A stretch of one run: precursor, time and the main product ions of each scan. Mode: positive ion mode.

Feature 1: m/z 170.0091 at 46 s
+++, > 50 %: 146.9932 | ++, 10–50 %: 113.9638 / 116.9662 / 132.9773 / 144.9975 | +, ≤ 10 %: 80.9454 / 84.9598 / 87.9558 / 90.9476 / 98.9554 / 107.9598 / 114.9659 / 115.0146 / 118.9620 / 124.0148 / 127.9793 / 128.9820 / 129.0212 / 129.0659 / 130.9818 / 131.9744 / 138.0307 / 142.9816 / 144.9782 / 145.9896 / 162.9876 / 165.0037 / 170.0094

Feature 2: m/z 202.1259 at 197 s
+++, > 50 %: 136.0426 | ++, 10–50 %: 95.0160 / 118.0320 / 202.1257 | +, ≤ 10 %: 77.0056 / 88.9685 / 128.9509 / 132.9694 / 146.9615 / 158.9615

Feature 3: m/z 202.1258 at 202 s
+++, > 50 %: 136.0426 | ++, 10–50 %: 95.0160 / 118.0320 / 202.1258 | +, ≤ 10 %: 77.0055 / 128.9509 / 132.9695 / 146.9614

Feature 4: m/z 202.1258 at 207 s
+++, > 50 %: 136.0426 | ++, 10–50 %: 95.0160 / 118.0320 / 202.1258 | +, ≤ 10 %: 77.0055 / 128.9509 / 146.9616

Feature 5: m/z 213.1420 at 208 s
+++, > 50 %: 213.1420 | ++, 10–50 %: 129.0480 / 145.0430 / 195.1314 | +, ≤ 10 %: 84.9599 / 88.0759 / 88.9532 / 95.0159 / 102.9702 / 113.0165 / 125.9862 / 131.0273 / 143.9966 / 147.0226 / 153.0907 / 179.1001 / 197.1105

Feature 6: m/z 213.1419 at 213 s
+++, > 50 %: 213.1419 | ++, 10–50 %: 129.0479 / 145.0428 / 195.1313 | +, ≤ 10 %: 84.9599 / 88.0759 / 88.9526 / 95.0160 / 113.0164 / 125.9861 / 131.0272 / 143.9971 / 147.0220 / 179.1000 / 195.0953 / 197.1106

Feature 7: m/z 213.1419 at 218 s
+++, > 50 %: 213.1419 | ++, 10–50 %: 129.0479 / 145.0428 / 195.1312 | +, ≤ 10 %: 84.9599 / 88.0758 / 88.9525 / 95.0161 / 113.0165 / 131.0272 / 143.9970 / 147.0220 / 179.0999 / 195.0950 / 197.1104

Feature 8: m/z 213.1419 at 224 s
+++, > 50 %: 213.1420 | ++, 10–50 %: 129.0479 / 145.0429 / 195.1314 | +, ≤ 10 %: 84.9598 / 88.0758 / 88.9526 / 95.0159 / 113.0165 / 131.0273 / 143.9976 / 147.0221 / 179.1000 / 195.0942 / 197.1106

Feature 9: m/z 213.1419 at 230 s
+++, > 50 %: 213.1419 | ++, 10–50 %: 129.0479 / 145.0429 / 195.1313 | +, ≤ 10 %: 84.9599 / 88.0758 / 95.0159 / 113.0164 / 131.0272 / 143.9972 / 147.0221 / 179.1000 / 195.0941 / 197.1105

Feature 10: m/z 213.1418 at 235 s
+++, > 50 %: 213.1419 | ++, 10–50 %: 129.0479 / 145.0428 / 195.1312 | +, ≤ 10 %: 84.9598 / 95.0159 / 113.0165 / 131.0272 / 143.9970 / 147.0220 / 179.1000 / 195.0941 / 197.1105

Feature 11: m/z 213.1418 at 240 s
+++, > 50 %: 213.1418 | ++, 10–50 %: 129.0479 / 145.0428 / 195.1312 | +, ≤ 10 %: 84.9599 / 95.0159 / 113.0165 / 131.0271 / 147.0220 / 179.0999 / 195.0951 / 197.1104

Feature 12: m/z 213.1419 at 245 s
+++, > 50 %: 213.1420 | ++, 10–50 %: 129.0479 / 145.0429 / 195.1314 | +, ≤ 10 %: 84.9599 / 95.0159 / 113.0165 / 131.0272 / 147.0221 / 179.1000 / 195.0952 / 197.1105

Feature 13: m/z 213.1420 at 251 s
+++, > 50 %: 213.1418 | ++, 10–50 %: 129.0479 / 145.0428 / 195.1313 | +, ≤ 10 %: 95.0158 / 113.0165 / 131.0272 / 147.0221 / 179.1000 / 195.0946 / 197.1105

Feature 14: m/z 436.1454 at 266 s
+++, > 50 %: 155.9749 / 339.0685 / 413.1292 | ++, 10–50 %: 262.0811 / 264.0969 / 326.0963 / 337.0526 / 352.0779 | +, ≤ 10 %: 91.8671 / 137.9635 / 149.0236 / 178.9901 / 197.1327 / 280.0594 / 295.0801 / 296.0846 / 308.0861 / 310.1033 / 322.0656 / 324.0814 / 329.0868 / 340.0741 / 343.0638 / 354.0915 / 361.0735 / 368.1307 / 380.0964 / 395.1188

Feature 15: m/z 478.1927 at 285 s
+++, > 50 %: 381.1155 | ++, 10–50 %: 155.9747 / 306.1434 / 455.1758 | +, ≤ 10 %: 137.9639 / 159.1172 / 178.9907 / 239.1788 / 289.1027 / 304.1284 / 335.1101 / 337.1255 / 350.1315 / 352.1497 / 367.0994 / 368.1457 / 371.1317 / 379.0999 / 385.1104 / 387.2784 / 394.1247 / 396.1413 / 422.1407 / 432.1612

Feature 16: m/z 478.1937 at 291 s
+++, > 50 %: 381.1154 | ++, 10–50 %: 155.9746 / 306.1429 / 455.1758 | +, ≤ 10 %: 137.9644 / 159.1167 / 237.1624 / 239.1799 / 284.1768 / 289.1039 / 304.1282 / 321.0950 / 335.1090 / 337.1252 / 350.1338 / 352.1483 / 367.1008 / 368.1426 / 371.1309 / 379.1000 / 385.1104 / 394.1246 / 401.1075 / 403.1220 / 413.1047 / 422.1415 / 432.1591 / 437.1685

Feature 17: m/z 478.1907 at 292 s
+++, > 50 %: 381.1154 | ++, 10–50 %: 155.9747 / 304.1282 / 432.1600 / 455.1759 | +, ≤ 10 %: 137.9643 / 159.1172 / 178.9907 / 239.1786 / 284.1755 / 289.1037 / 306.1440 / 321.0945 / 335.1097 / 337.1256 / 350.1342 / 367.0998 / 368.1434 / 371.1301 / 379.0998 / 385.1100 / 394.1244 / 396.1400 / 403.1203 / 413.1074 / 437.1685

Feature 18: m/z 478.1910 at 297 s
+++, > 50 %: 381.1155 | ++, 10–50 %: 155.9748 / 306.1436 / 432.1605 / 455.1761 | +, ≤ 10 %: 137.9641 / 178.9913 / 234.1415 / 239.1797 / 284.1769 / 289.1058 / 304.1279 / 321.0947 / 335.1115 / 337.1256 / 350.1335 / 352.1501 / 364.1142 / 367.1002 / 371.1305 / 379.0994 / 385.1102 / 394.1231 / 396.1426 / 403.1201 / 413.1010 / 422.1444 / 437.1676

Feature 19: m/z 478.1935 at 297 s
+++, > 50 %: 381.1155 | ++, 10–50 %: 155.9748 / 455.1763 | +, ≤ 10 %: 137.9645 / 159.1175 / 178.9903 / 239.1790 / 284.1777 / 289.1036 / 304.1281 / 306.1437 / 321.0956 / 335.1114 / 337.1252 / 350.1335 / 352.1490 / 367.0990 / 368.1447 / 371.1320 / 379.1001 / 385.1107 / 394.1231 / 396.1383 / 403.1172 / 413.1057 / 422.1428 / 432.1605 / 437.1673

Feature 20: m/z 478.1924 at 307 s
+++, > 50 %: 381.1156 | ++, 10–50 %: 155.9747 / 306.1435 / 455.1761 | +, ≤ 10 %: 137.9641 / 159.1168 / 178.9909 / 234.1406 / 237.1636 / 239.1795 / 284.1771 / 289.1045 / 304.1278 / 335.1088 / 337.1252 / 350.1331 / 352.1494 / 367.0998 / 368.1442 / 371.1310 / 379.0994 / 385.1102 / 394.1224 / 396.1404 / 403.1207 / 413.1054 / 422.1419 / 432.1601

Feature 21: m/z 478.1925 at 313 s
+++, > 50 %: 381.1156 | ++, 10–50 %: 155.9748 / 306.1435 / 455.1760 | +, ≤ 10 %: 137.9642 / 159.1170 / 178.9908 / 234.1408 / 237.1642 / 239.1798 / 284.1771 / 289.1038 / 304.1276 / 335.1100 / 337.1258 / 350.1339 / 352.1494 / 367.0996 / 368.1436 / 371.1298 / 379.0996 / 385.1099 / 394.1224 / 396.1375 / 403.1200 / 413.1069 / 422.1420 / 432.1605

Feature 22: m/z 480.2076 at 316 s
+++, > 50 %: 398.1547 / 457.1914 | ++, 10–50 %: 155.9747 / 304.1281 / 306.1437 / 352.1488 / 369.1156 / 370.1599 / 381.1158 / 383.1283 / 384.1395 / 396.1393 / 416.1655 / 430.1445 / 434.1746 | +, ≤ 10 %: 145.1011 / 248.0498 / 253.1950 / 255.2105 / 311.1092 / 337.1260 / 339.1414 / 355.0975 / 366.1285 / 382.1189 / 388.0984 / 415.1188 / 439.1825

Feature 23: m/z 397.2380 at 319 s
+++, > 50 %: 379.3139 / 397.2390 | ++, 10–50 %: 379.2289 | +, ≤ 10 %: 145.0434

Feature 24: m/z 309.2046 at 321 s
+++, > 50 %: 309.2033 | +, ≤ 10 %: 82.0905 / 101.0597 / 262.1412 / 273.1854 / 291.1938

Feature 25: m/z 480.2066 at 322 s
+++, > 50 %: 398.1544 | ++, 10–50 %: 304.1271 / 306.1437 / 352.1490 / 370.1599 / 381.1140 / 383.1281 / 384.1391 / 416.1654 / 434.1733 / 457.1902 | +, ≤ 10 %: 145.1009 / 155.9746 / 241.1960 / 253.1953 / 255.2108 / 301.2164 / 311.1096 / 339.1412 / 354.1649 / 355.0996 / 366.1281 / 369.1155 / 382.1189 / 388.0966 / 396.1380 / 430.1456 / 439.1836

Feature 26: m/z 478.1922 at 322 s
+++, > 50 %: 381.1156 | ++, 10–50 %: 155.9748 / 304.1277 / 306.1437 / 455.1761 | +, ≤ 10 %: 137.9644 / 159.1167 / 178.9913 / 234.1405 / 237.1636 / 239.1796 / 284.1776 / 289.1029 / 335.1104 / 337.1255 / 350.1323 / 352.1482 / 367.0996 / 371.1305 / 379.0982 / 385.1105 / 394.1232 / 396.1525 / 403.1204 / 413.1056 / 422.1417 / 432.1602 / 437.1670

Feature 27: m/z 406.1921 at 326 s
+++, > 50 %: 360.1599 | ++, 10–50 %: 187.9772 / 196.9900 / 201.9931 / 383.1761 | +, ≤ 10 %: 114.9483 / 131.9510 / 132.9591 / 151.9924 / 182.9743 / 197.9981 / 202.0289 / 210.0342 / 211.0073 / 212.0505 / 215.0010 / 216.0087 / 225.0215 / 226.0657 / 229.0175 / 238.0658 / 239.0371 / 240.0813 / 253.0916 / 254.0963 / 276.1178 / 294.1262 / 315.1626

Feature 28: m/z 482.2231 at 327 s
+++, > 50 %: 385.1469 / 400.1704 / 459.2074 | ++, 10–50 %: 155.9748 / 243.2109 / 354.1653 / 357.1154 / 371.1310 / 383.1313 / 398.1545 / 436.1914 | +, ≤ 10 %: 81.0700 / 109.1012 / 135.1172 / 137.9642 / 255.2111 / 257.2267 / 303.2324 / 304.1277 / 306.1437 / 339.1408 / 341.1566 / 352.1493 / 357.1530 / 370.1601 / 372.1765 / 417.1354 / 441.1964

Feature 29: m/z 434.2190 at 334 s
+++, > 50 %: 388.1916 | ++, 10–50 %: 187.1118 / 187.9769 / 188.1150 / 196.9898 / 201.9926 / 411.2071 | +, ≤ 10 %: 89.0599 / 96.9377 / 114.9485 / 132.9589 / 182.9743 / 202.0295 / 211.0059 / 212.0503 / 214.0288 / 215.0005 / 216.0083 / 224.0512 / 225.0216 / 226.0659 / 238.0648 / 239.0382 / 240.0827 / 266.0963 / 270.1922 / 304.1482 / 343.1948

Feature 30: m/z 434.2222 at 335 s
+++, > 50 %: 388.1912 | ++, 10–50 %: 187.9771 / 196.9901 / 211.0055 / 411.2070 | +, ≤ 10 %: 81.0700 / 91.8671 / 96.9379 / 114.9480 / 132.9588 / 155.9751 / 182.9750 / 188.1157 / 201.9930 / 202.0298 / 212.0499 / 215.0005 / 216.0087 / 216.0449 / 225.0221 / 226.0660 / 238.0164 / 240.0824 / 252.0819 / 254.0984 / 266.0966 / 295.1359 / 304.1490

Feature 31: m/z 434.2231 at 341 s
+++, > 50 %: 388.1915 | ++, 10–50 %: 187.9772 / 196.9902 / 211.0061 / 411.2075 | +, ≤ 10 %: 114.9482 / 132.9589 / 151.9928 / 155.9748 / 182.9743 / 201.9927 / 202.0290 / 212.0495 / 214.0286 / 215.0010 / 216.0083 / 216.0448 / 225.0234 / 226.0656 / 228.0459 / 229.0172 / 238.0651 / 240.0798 / 252.0814 / 253.0531 / 295.1359 / 343.1927 / 434.2227

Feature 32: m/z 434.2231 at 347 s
+++, > 50 %: 388.1913 | ++, 10–50 %: 187.9773 / 196.9901 / 211.0066 / 215.0009 / 411.2077 | +, ≤ 10 %: 96.9378 / 102.9485 / 114.9484 / 132.9587 / 151.9924 / 182.9746 / 201.9929 / 202.0292 / 212.0504 / 216.0094 / 216.0450 / 224.0501 / 225.0229 / 226.0645 / 228.0449 / 229.0168 / 238.0661 / 240.0808 / 252.0818 / 254.0970 / 304.1474 / 343.1942

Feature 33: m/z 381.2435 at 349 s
+++, > 50 %: 381.2443 | ++, 10–50 %: 129.0479 / 145.0429 | +, ≤ 10 %: 95.0162 / 95.0852 / 113.0166 / 131.0274 / 147.0221 / 217.1954 / 322.1877 / 345.2717 / 347.2882 / 363.2315 / 363.3197 / 365.2982

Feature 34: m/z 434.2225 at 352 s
+++, > 50 %: 388.1916 | ++, 10–50 %: 187.9773 / 196.9901 / 211.0066 / 215.0010 / 411.2076 | +, ≤ 10 %: 96.9377 / 114.9483 / 132.9588 / 151.9928 / 155.9752 / 182.9747 / 183.9823 / 201.9930 / 202.0289 / 212.0502 / 214.0295 / 216.0088 / 216.0446 / 225.0237 / 226.0659 / 228.9806 / 238.0654 / 240.0813 / 252.0810 / 295.1361 / 304.1487 / 343.1943

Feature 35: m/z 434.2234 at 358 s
+++, > 50 %: 388.1916 | ++, 10–50 %: 187.9773 / 196.9902 / 211.0067 / 411.2077 | +, ≤ 10 %: 96.9377 / 114.9481 / 132.9589 / 151.9926 / 155.9749 / 182.9746 / 197.9981 / 201.9929 / 202.0291 / 212.0500 / 214.0291 / 215.0008 / 216.0090 / 216.0446 / 225.0237 / 226.0658 / 238.0658 / 240.0817 / 252.0819 / 254.0967 / 266.0970 / 304.1483 / 343.1937

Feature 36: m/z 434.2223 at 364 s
+++, > 50 %: 388.1915 | ++, 10–50 %: 187.9773 / 196.9901 / 201.9928 / 211.0069 / 411.2078 | +, ≤ 10 %: 96.9379 / 102.9482 / 114.9484 / 132.9587 / 151.9927 / 155.9746 / 182.9743 / 202.0296 / 212.0508 / 215.0008 / 216.0095 / 216.0447 / 225.0231 / 226.0658 / 228.9802 / 238.0171 / 238.0652 / 240.0813 / 252.0810 / 254.0975 / 295.1367 / 343.1926

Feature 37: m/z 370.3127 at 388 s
+++, > 50 %: 136.0425 | ++, 10–50 %: 95.0160 / 118.0318 / 370.3138 | +, ≤ 10 %: 77.0055 / 78.0371 / 87.0441 / 111.1169 / 352.3215

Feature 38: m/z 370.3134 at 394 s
+++, > 50 %: 136.0425 | ++, 10–50 %: 95.0159 / 118.0319 / 370.3139 | +, ≤ 10 %: 77.0054 / 78.0371 / 87.0441 / 111.1168 / 324.3272 / 352.3199

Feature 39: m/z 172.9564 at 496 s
+++, > 50 %: 122.0194 / 149.9406 / 150.0144 | ++, 10–50 %: 90.9034 / 131.9299 / 132.0037 | +, ≤ 10 %: 90.9477 / 97.0079 / 99.0034 / 104.0082 / 108.9139 / 113.9639 / 131.9749 / 144.9830 / 145.0352 / 148.9775 / 149.9612 / 149.9804 / 167.9512 / 172.9566

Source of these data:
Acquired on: Q Exactive
Run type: blank
Study: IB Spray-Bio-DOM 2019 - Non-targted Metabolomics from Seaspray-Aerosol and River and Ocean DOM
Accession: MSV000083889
